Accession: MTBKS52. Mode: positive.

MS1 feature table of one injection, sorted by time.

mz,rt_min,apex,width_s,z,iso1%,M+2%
704.657,16.80,3.0e1,4,-,-,-
471.308,16.80,2.2e1,5,-,-,-
675.460,16.80,1.7e1,6,-,-,-
504.074,16.80,1.6e1,6,-,-,-
606.556,16.81,6.9e1,13,-,-,-
582.556,16.81,6.6e1,17,-,-,-
648.591,16.81,4.9e1,3,-,-,-
678.632,16.81,4.3e1,9,-,-,-
273.158,16.81,4.1e1,5,-,-,-
572.470,16.81,2.4e1,4,-,-,-
650.602,16.82,5.3e1,12,-,-,-
546.461,16.82,3.7e1,5,-,-,-
512.482,16.82,2.6e1,5,-,-,-
601.499,16.82,2.2e1,6,-,-,-
509.446,16.82,1.6e1,6,-,-,-
519.433,16.82,1.6e1,6,-,-,-
566.526,16.83,8.1e1,20,-,-,-
604.541,16.83,6.5e1,12,-,-,-
576.517,16.83,4.7e1,4,-,-,-
635.579,16.83,3.5e1,8,-,-,-
672.584,16.83,3.4e1,7,-,-,-
542.526,16.83,2.6e1,4,-,-,-
694.678,16.83,2.0e1,5,-,-,-
627.534,16.83,1.9e1,6,-,-,-
568.544,16.84,5.8e1,8,1,36,-
674.606,16.84,3.9e1,6,-,-,-
619.555,16.84,3.3e1,7,-,-,-
586.498,16.84,3.3e1,6,-,-,-
646.580,16.84,6.4e1,6,-,-,-
656.575,16.84,3.5e1,10,-,-,-
526.500,16.84,3.4e1,14,-,-,-
523.460,16.84,2.0e1,4,-,-,-
679.655,16.84,1.9e1,6,-,-,-
610.584,16.85,5.6e1,6,-,-,-
562.488,16.85,4.9e1,5,-,-,-
702.636,16.85,3.9e1,12,-,-,-
663.603,16.85,3.0e1,2,-,-,-
496.452,16.85,2.6e1,6,-,-,-
547.452,16.85,2.4e1,5,-,-,-
301.142,16.85,2.2e1,4,-,-,-
535.466,16.85,2.1e1,3,-,-,-
765.441,16.85,1.9e1,5,-,-,-
580.542,16.86,7.6e1,13,-,-,-
590.530,16.86,6.3e1,11,-,-,-
564.510,16.86,6.3e1,14,-,-,-
630.544,16.86,4.2e1,6,-,-,-
273.161,16.86,4.0e1,3,-,-,-
682.611,16.86,2.3e1,4,-,-,-
492.421,16.86,1.9e1,3,-,-,-
149.022,16.86,1.6e1,10,-,-,-
592.538,16.87,8.4e1,19,-,-,-
427.265,16.87,3.9e1,6,-,-,-
215.123,16.87,3.2e1,6,-,-,-
609.563,16.87,3.1e1,4,-,-,-
651.603,16.87,2.9e1,9,-,-,-
550.495,16.88,5.6e1,8,-,-,-
646.591,16.88,4.8e1,6,-,-,-
548.482,16.88,4.4e1,6,-,-,-
129.991,16.88,3.4e1,27,-,-,-
573.486,16.88,1.7e1,5,-,-,-
728.653,16.88,1.7e1,5,-,-,-
538.502,16.89,5.1e1,7,-,-,-
688.614,16.89,3.7e1,6,-,-,-
158.966,16.89,3.7e1,4,-,-,-
430.903,16.89,2.0e1,5,-,-,-
506.433,16.89,2.0e1,5,-,-,-
641.549,16.89,1.8e1,3,-,-,-
507.444,16.89,1.6e1,4,-,-,-
469.909,16.89,1.5e1,5,-,-,-
103.961,16.89,1.4e1,9,-,-,-
580.533,16.90,6.6e1,5,-,-,-
660.602,16.90,4.8e1,6,-,-,-
602.528,16.90,4.5e1,11,-,-,-
548.482,16.90,4.4e1,6,-,-,-
607.563,16.90,4.3e1,5,-,-,-
658.573,16.90,3.6e1,9,-,-,-
532.450,16.90,3.2e1,8,-,-,-
563.494,16.90,3.0e1,7,-,-,-
549.478,16.90,2.8e1,4,-,-,-
304.961,16.90,2.0e1,4,-,-,-
528.517,16.90,1.8e1,5,-,-,-
588.510,16.90,4.2e1,13,-,-,-
690.635,16.90,4.1e1,6,-,-,-
522.464,16.90,3.3e1,6,-,-,-
718.677,16.90,3.1e1,4,-,-,-
618.546,16.91,5.9e1,3,-,-,-
226.950,16.91,5.8e1,9,-,-,-
562.496,16.91,4.5e1,12,-,-,-
672.598,16.91,4.4e1,4,-,-,-
540.520,16.91,3.8e1,6,-,-,-
577.517,16.91,3.4e1,11,-,-,-
102.135,16.91,3.1e1,14,-,-,-
572.471,16.91,2.6e1,4,-,-,-
484.452,16.91,1.4e1,3,-,-,-
606.546,16.92,7.4e1,4,-,-,-
596.574,16.92,5.8e1,9,-,-,-
265.957,16.92,5.7e1,7,-,-,-
552.520,16.92,5.4e1,7,-,-,-
534.470,16.92,3.7e1,5,-,-,-
589.515,16.92,2.7e1,4,-,-,-
598.572,16.92,2.7e1,10,-,-,-
570.549,16.92,2.3e1,6,-,-,-
691.435,16.92,1.5e1,5,-,-,-
566.532,16.93,7.0e1,6,-,-,-
564.517,16.93,5.6e1,6,-,-,-
663.625,16.93,3.9e1,3,-,-,-
569.548,16.93,2.2e1,4,-,-,-
734.723,16.93,1.7e1,5,-,-,-
124.094,16.93,1.5e1,3,-,-,-
638.613,16.94,5.1e1,7,1,40,-
650.614,16.94,5.0e1,5,-,-,-
596.560,16.94,4.7e1,5,-,-,-
536.484,16.94,4.4e1,9,-,-,-
674.619,16.94,3.5e1,5,-,-,-
158.969,16.94,3.4e1,6,-,-,-
575.492,16.94,3.2e1,11,-,-,-
611.583,16.94,2.1e1,5,-,-,-
504.403,16.94,1.8e1,4,-,-,-
714.633,16.94,1.8e1,7,-,-,-
149.027,16.94,1.5e1,8,-,-,-
632.574,16.95,4.7e1,2,-,-,-
538.495,16.95,4.3e1,4,-,-,-
548.473,16.95,4.3e1,4,-,-,-
574.498,16.95,4.0e1,12,-,-,-
581.544,16.95,3.3e1,3,-,-,-
668.574,16.95,2.2e1,4,-,-,-
545.436,16.95,1.7e1,4,-,-,-
680.655,16.95,3.2e1,7,-,-,-
146.985,16.95,2.4e1,5,-,-,-
701.629,16.95,2.0e1,4,-,-,-
647.588,16.96,2.2e1,4,-,-,-
689.607,16.96,1.6e1,3,-,-,-
384.340,16.99,2.3e1,4,-,-,-
341.885,17.00,6.9e1,4,-,-,-
1274.823,17.00,4.5e1,3,-,-,-
975.496,17.00,3.7e1,4,-,-,-
543.425,17.00,2.0e1,8,-,-,-
613.445,17.01,8.2e1,7,-,-,-
284.176,17.01,6.7e1,4,-,-,-
392.296,17.01,5.5e1,3,-,-,-
268.258,17.01,5.2e1,3,-,-,-
240.224,17.01,3.8e1,4,-,-,-
679.637,17.01,4.3e1,10,-,-,-
282.267,17.01,3.5e1,4,-,-,-
975.478,17.01,3.4e1,7,-,-,-
699.608,17.01,2.1e1,6,-,-,-
601.498,17.02,2.5e1,5,-,-,-
1127.377,17.02,2.5e1,4,-,-,-
606.552,17.03,7.6e1,5,-,-,-
662.616,17.03,5.6e1,8,-,-,-
1066.493,17.03,3.5e1,6,-,-,-
518.447,17.03,2.8e1,4,-,-,-
670.573,17.03,2.4e1,6,-,-,-
995.448,17.03,2.3e1,2,-,-,-
638.598,17.04,5.6e1,5,-,-,-
646.591,17.04,5.3e1,4,-,-,-
574.493,17.04,4.3e1,4,-,-,-
600.507,17.04,3.5e1,10,-,-,-
1066.463,17.04,3.0e1,6,-,-,-
619.419,17.04,2.4e1,4,-,-,-
1021.545,17.04,1.7e1,4,-,-,-
611.600,17.05,3.4e1,7,-,-,-
651.626,17.05,3.0e1,4,-,-,-
927.434,17.05,2.1e1,4,-,-,-
482.431,17.05,1.9e1,5,-,-,-
1095.441,17.05,1.8e1,4,-,-,-
632.570,17.06,7.9e1,9,1,46,-
604.538,17.06,7.4e1,6,-,-,-
690.638,17.06,4.1e1,5,-,-,-
553.515,17.06,3.8e1,7,-,-,-
672.591,17.06,3.8e1,7,-,-,-
637.610,17.06,3.5e1,4,-,-,-
546.472,17.06,3.3e1,3,-,-,-
129.995,17.06,3.3e1,4,-,-,-
668.568,17.06,2.7e1,3,-,-,-
590.519,17.06,7.1e1,6,-,-,-
538.494,17.06,6.6e1,8,-,-,-
728.665,17.06,2.6e1,10,-,-,-
583.556,17.06,2.5e1,8,-,-,-
484.449,17.06,1.6e1,3,-,-,-
566.533,17.07,8.3e1,7,-,-,-
666.614,17.07,4.0e1,6,-,-,-
182.191,17.07,3.4e1,14,-,-,-
633.560,17.07,3.0e1,5,-,-,-
645.565,17.07,2.8e1,5,-,-,-
547.469,17.07,2.7e1,6,-,-,-
511.457,17.07,2.4e1,4,-,-,-
749.470,17.07,2.3e1,3,-,-,-
531.345,17.07,2.2e1,3,-,-,-
103.961,17.07,2.1e1,11,-,-,-
469.895,17.07,1.9e1,5,-,-,-
692.629,17.08,4.5e1,4,-,-,-
1104.654,17.08,3.8e1,4,-,-,-
587.487,17.08,3.7e1,3,-,-,-
915.389,17.08,3.3e1,7,-,-,-
598.570,17.08,2.7e1,4,-,-,-
680.431,17.08,2.3e1,6,-,-,-
756.682,17.08,1.8e1,3,-,-,-
955.527,17.09,6.4e1,3,-,-,-
581.547,17.09,5.1e1,4,-,-,-
577.517,17.09,5.0e1,4,-,-,-
663.622,17.09,4.7e1,2,-,-,-
368.372,17.09,4.7e1,4,-,-,-
229.144,17.09,2.2e1,4,-,-,-
550.498,17.10,6.7e1,7,-,-,-
368.377,17.10,4.7e1,4,-,-,-
859.542,17.10,3.6e1,8,-,-,-
670.589,17.10,3.4e1,5,-,-,-
661.616,17.10,3.2e1,4,-,-,-
742.448,17.10,2.9e1,4,-,-,-
736.497,17.10,2.5e1,4,-,-,-
519.434,17.10,2.1e1,5,-,-,-
643.552,17.10,2.1e1,3,-,-,-
681.431,17.10,1.8e1,5,-,-,-
596.567,17.11,7.4e1,22,1,45,-
590.530,17.11,6.9e1,6,-,-,-
688.631,17.11,5.9e1,7,-,-,-
602.528,17.11,5.7e1,9,-,-,-
635.593,17.11,4.7e1,10,-,-,-
678.643,17.11,4.4e1,5,-,-,-
607.558,17.11,4.1e1,10,-,-,-
654.550,17.11,2.8e1,7,-,-,-
498.863,17.11,2.2e1,4,-,-,-
564.510,17.12,8.3e1,12,-,-,-
664.412,17.12,7.1e1,6,-,-,-
552.519,17.12,6.6e1,7,-,-,-
443.299,17.12,4.7e1,10,-,-,-
560.470,17.12,4.3e1,5,-,-,-
537.485,17.12,3.0e1,11,-,-,-
144.985,17.12,5.2e1,11,-,-,-
536.485,17.12,5.1e1,8,-,-,-
420.298,17.12,5.0e1,5,-,-,-
526.498,17.12,4.8e1,6,-,-,-
430.888,17.12,4.1e1,4,-,-,-
146.984,17.12,3.5e1,8,-,-,-
486.478,17.12,1.6e1,5,-,-,-
566.524,17.13,7.7e1,4,-,-,-
632.560,17.13,7.5e1,8,-,-,-
581.535,17.13,4.9e1,8,-,-,-
560.480,17.13,4.4e1,11,-,-,-
575.489,17.13,3.6e1,3,-,-,-
586.490,17.13,3.5e1,5,-,-,-
549.482,17.13,2.9e1,11,-,-,-
401.909,17.13,2.4e1,7,-,-,-
536.491,17.14,6.2e1,8,-,-,-
273.161,17.14,6.1e1,9,-,-,-
690.642,17.14,5.1e1,4,-,-,-
534.465,17.14,4.7e1,7,-,-,-
413.255,17.15,5.8e1,9,1,28,-
672.597,17.15,4.4e1,5,-,-,-
565.505,17.15,4.2e1,3,-,-,-
661.599,17.15,3.6e1,4,-,-,-
685.166,17.15,3.6e1,5,-,-,-
546.473,17.15,3.5e1,3,-,-,-
561.479,17.15,3.4e1,16,-,-,-
215.122,17.15,2.9e1,8,-,-,-
362.921,17.15,2.4e1,6,-,-,-
652.612,17.16,5.9e1,3,-,-,-
623.583,17.16,5.1e1,5,-,-,-
572.482,17.16,3.6e1,11,-,-,-
686.156,17.16,3.4e1,7,-,-,-
624.599,17.17,7.4e1,4,-,-,-
684.154,17.17,6.2e1,8,-,-,-
558.460,17.17,3.0e1,7,-,-,-
712.610,17.17,2.9e1,6,-,-,-
677.624,17.17,2.8e1,8,-,-,-
304.289,17.17,1.6e1,5,-,-,-
649.608,17.17,3.4e1,4,-,-,-
566.857,17.17,2.6e1,8,-,-,-
444.316,17.17,1.4e1,5,-,-,-
934.446,17.18,4.1e1,4,-,-,-
129.990,17.18,3.9e1,18,-,-,-
520.453,17.18,3.2e1,14,-,-,-
684.592,17.18,3.2e1,6,-,-,-
480.414,17.18,2.4e1,3,-,-,-
655.557,17.18,2.3e1,7,-,-,-
854.379,17.18,2.2e1,5,-,-,-
331.195,17.18,1.5e1,5,-,-,-
604.539,17.19,8.2e1,14,-,-,-
554.530,17.19,6.1e1,4,-,-,-
609.564,17.19,5.5e1,7,-,-,-
588.508,17.19,5.4e1,12,-,-,-
589.506,17.19,4.2e1,9,-,-,-
510.468,17.19,3.5e1,6,-,-,-
547.465,17.19,2.8e1,4,-,-,-
584.467,17.19,2.6e1,4,-,-,-
634.859,17.19,1.4e1,4,-,-,-
616.535,17.20,6.4e1,14,-,-,-
524.487,17.20,5.4e1,9,-,-,-
658.580,17.20,5.3e1,16,-,-,-
548.475,17.20,5.2e1,4,-,-,-
656.562,17.20,4.1e1,11,-,-,-
570.561,17.20,3.7e1,10,-,-,-
525.489,17.20,3.7e1,3,-,-,-
587.503,17.20,2.7e1,4,-,-,-
730.669,17.20,2.3e1,4,-,-,-
742.633,17.20,1.7e1,4,-,-,-
495.428,17.20,1.4e1,5,-,-,-
651.617,17.21,5.2e1,6,-,-,-
443.308,17.21,5.0e1,7,-,-,-
680.632,17.21,4.3e1,5,-,-,-
732.698,17.21,2.8e1,3,-,-,-
498.878,17.21,2.5e1,4,-,-,-
698.164,17.21,2.1e1,4,-,-,-
555.396,17.21,1.9e1,5,-,-,-
741.813,17.21,1.6e1,7,-,-,-
650.614,17.22,6.9e1,11,-,-,-
644.569,17.22,6.1e1,17,-,-,-
598.598,17.22,2.5e1,5,-,-,-
585.467,17.22,2.4e1,5,-,-,-
618.554,17.23,8.0e1,15,-,-,-
676.616,17.23,6.2e1,7,-,-,-
688.625,17.23,5.9e1,22,-,-,-
660.589,17.23,5.8e1,15,-,-,-
642.559,17.23,4.9e1,5,-,-,-
614.522,17.23,4.7e1,8,-,-,-
600.512,17.23,4.2e1,3,-,-,-
508.457,17.23,3.8e1,6,-,-,-
663.608,17.23,3.6e1,14,-,-,-
546.466,17.23,3.4e1,4,-,-,-
469.900,17.23,3.2e1,8,-,-,-
653.625,17.23,3.0e1,3,-,-,-
533.437,17.23,2.5e1,5,-,-,-
673.607,17.23,2.5e1,4,-,-,-
186.146,17.23,1.8e1,4,-,-,-
756.678,17.23,1.8e1,5,-,-,-
564.519,17.23,8.3e1,6,-,-,-
602.517,17.23,7.3e1,7,-,-,-
690.642,17.23,6.1e1,6,-,-,-
540.519,17.23,6.0e1,12,-,-,-
607.554,17.23,5.2e1,3,-,-,-
514.499,17.23,2.4e1,5,-,-,-
559.459,17.23,2.3e1,7,-,-,-
556.443,17.23,2.1e1,5,-,-,-
468.432,17.23,1.8e1,8,-,-,-
760.672,17.23,1.7e1,3,-,-,-
275.158,17.23,1.6e1,5,-,-,-
646.580,17.24,8.0e1,18,-,-,-
629.536,17.24,3.3e1,8,-,-,-
693.664,17.24,3.1e1,7,-,-,-
687.601,17.24,3.1e1,4,-,-,-
422.317,17.24,2.9e1,6,-,-,-
506.435,17.24,2.4e1,5,-,-,-
637.806,17.24,1.4e1,5,-,-,-
664.624,17.25,6.6e1,11,-,-,-
638.613,17.25,5.8e1,6,-,-,-
628.542,17.25,4.2e1,3,-,-,-
611.587,17.25,3.3e1,6,-,-,-
339.334,17.25,3.0e1,5,-,-,-
544.440,17.25,2.3e1,7,-,-,-
742.670,17.25,1.8e1,8,-,-,-
489.380,17.25,1.7e1,3,-,-,-
610.570,17.26,7.0e1,4,-,-,-
563.500,17.26,4.3e1,5,-,-,-
609.575,17.26,3.9e1,4,-,-,-
601.499,17.26,3.4e1,3,-,-,-
599.491,17.26,3.3e1,6,-,-,-
552.513,17.27,7.7e1,37,-,-,-
487.334,17.27,4.4e1,15,-,-,-
621.580,17.27,4.1e1,6,-,-,-
628.528,17.27,3.9e1,4,-,-,-
579.533,17.27,3.6e1,5,-,-,-
619.411,17.27,2.8e1,11,-,-,-
893.417,17.27,2.6e1,8,-,-,-
671.574,17.27,2.1e1,6,-,-,-
934.467,17.27,1.8e1,5,-,-,-
478.417,17.27,1.3e1,5,-,-,-
702.631,17.28,5.3e1,8,-,-,-
678.652,17.28,5.2e1,5,-,-,-
656.570,17.28,4.1e1,4,-,-,-
675.602,17.28,4.0e1,5,-,-,-
621.572,17.28,3.6e1,6,-,-,-
537.358,17.28,2.9e1,5,-,-,-
498.470,17.28,2.6e1,14,-,-,-
265.954,17.28,7.7e1,7,-,-,-
649.584,17.28,4.1e1,3,-,-,-
718.673,17.28,2.5e1,4,-,-,-
648.604,17.29,7.6e1,3,-,-,-
623.397,17.29,5.3e1,6,-,-,-
775.497,17.29,3.4e1,4,-,-,-
720.679,17.29,3.1e1,6,-,-,-
662.606,17.30,7.3e1,20,-,-,-
562.500,17.30,5.9e1,5,-,-,-
144.988,17.30,5.0e1,4,-,-,-
560.473,17.30,4.8e1,7,-,-,-
534.463,17.30,4.4e1,7,-,-,-
619.560,17.30,3.9e1,4,-,-,-
546.460,17.30,3.9e1,6,-,-,-
362.915,17.30,3.8e1,7,-,-,-
603.521,17.30,3.8e1,5,-,-,-
677.636,17.30,3.2e1,10,-,-,-
724.637,17.30,1.9e1,5,-,-,-
590.523,17.31,7.6e1,28,-,-,-
554.525,17.31,5.7e1,11,-,-,-
692.658,17.31,4.8e1,7,-,-,-
651.610,17.31,4.4e1,2,-,-,-
688.612,17.31,4.4e1,5,-,-,-
676.618,17.32,6.0e1,14,-,-,-
273.160,17.32,4.8e1,11,-,-,-
572.475,17.32,4.2e1,10,-,-,-
